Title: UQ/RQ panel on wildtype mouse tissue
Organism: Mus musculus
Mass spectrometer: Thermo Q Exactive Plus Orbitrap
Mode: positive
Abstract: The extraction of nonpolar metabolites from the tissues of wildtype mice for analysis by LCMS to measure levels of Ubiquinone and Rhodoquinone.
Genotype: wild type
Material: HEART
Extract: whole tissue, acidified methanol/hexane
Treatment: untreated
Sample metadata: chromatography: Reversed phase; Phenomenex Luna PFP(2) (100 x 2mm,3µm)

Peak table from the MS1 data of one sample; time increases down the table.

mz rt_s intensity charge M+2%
841.574 179 2.1e4 - -
882.604 180 1.3e4 - -
846.616 180 1.2e4 - -
907.616 182 1.6e4 - -
758.225 183 2.0e4 - -
844.695 196 2.5e4 - -
931.531 196 1.4e4 - -
931.531 210 1.2e4 - -
833.242 213 1.2e4 - -
907.615 220 1.4e4 - -
860.528 231 1.3e4 1 -
680.486 231 1.5e4 1 -
890.581 231 1.5e4 - -
736.576 232 1.6e4 - -
864.556 232 1.4e4 - -
876.553 232 2.2e4 - -
907.611 233 1.8e4 - -
865.580 233 1.3e4 - -
864.569 233 1.2e4 - -
806.568 234 1.4e4 - -
886.548 234 1.8e4 - -
859.530 234 1.6e4 - -
902.577 235 3.2e4 - -
736.595 235 2.5e4 - -
819.595 235 2.5e4 - -
756.556 235 2.0e4 - -
806.576 235 1.9e4 - -
881.593 236 1.2e4 - -
861.526 236 1.2e4 - -
655.566 236 1.2e4 - -
846.618 237 2.1e4 1 -
747.581 237 1.4e4 - -
877.562 237 1.3e4 - -
801.693 238 3.0e4 - -
720.561 238 2.7e4 - -
651.537 238 2.4e4 1 -
730.575 238 1.8e4 - -
892.658 238 1.6e4 - -
890.589 238 1.6e4 - -
601.524 239 2.4e4 - -
842.668 239 1.5e4 - -
771.517 239 1.4e4 - -
954.787 239 1.4e4 - -
856.678 239 1.2e4 - -
828.658 239 1.1e4 - -
834.620 239 3.0e4 1 -
871.707 239 2.8e4 - -
800.627 239 2.5e4 - -
807.568 239 1.4e4 - -
677.499 239 1.2e4 - -
874.647 239 1.1e4 - -
719.550 240 1.9e4 - -
770.505 240 2.2e4 - -
830.672 240 1.9e4 - -
832.596 240 1.8e4 - -
781.565 240 1.5e4 - -
725.518 241 2.2e4 - -
653.546 241 1.1e4 - -
736.585 242 3.2e4 - -
675.502 242 2.2e4 1 -
724.525 242 2.0e4 - -
892.678 242 1.8e4 1 -
802.668 242 1.8e4 - -
749.534 242 1.8e4 - -
726.524 242 1.7e4 1 -
703.538 242 2.3e4 - -
902.756 242 2.0e4 1 -
824.614 242 1.6e4 - -
604.386 242 1.6e4 - -
900.745 242 1.5e4 1 -
645.381 242 1.3e4 - -
852.637 242 1.2e4 - -
748.537 243 2.0e4 - -
687.542 243 1.6e4 - -
908.555 243 1.5e4 - -
866.674 243 1.4e4 - -
938.454 243 1.4e4 - -
652.523 243 1.2e4 - -
750.534 244 2.4e4 - -
833.444 244 1.7e4 - -
690.513 244 1.3e4 - -
818.456 245 1.9e4 1 -
781.578 245 1.7e4 - -
753.514 245 1.5e4 - -
715.526 245 1.3e4 - -
826.622 245 1.2e4 - -
618.427 245 1.1e4 - -
694.547 245 1.7e4 - -
617.470 245 1.4e4 - -
892.667 245 1.3e4 - -
858.520 245 1.2e4 - -
751.563 246 2.8e4 - -
733.559 246 1.6e4 - -
832.482 246 1.2e4 - -
810.489 247 2.9e4 - -
606.464 247 2.8e4 - -
645.497 247 2.5e4 - -
723.044 247 2.3e4 - -
743.554 247 1.8e4 - -
879.497 247 1.8e4 - -
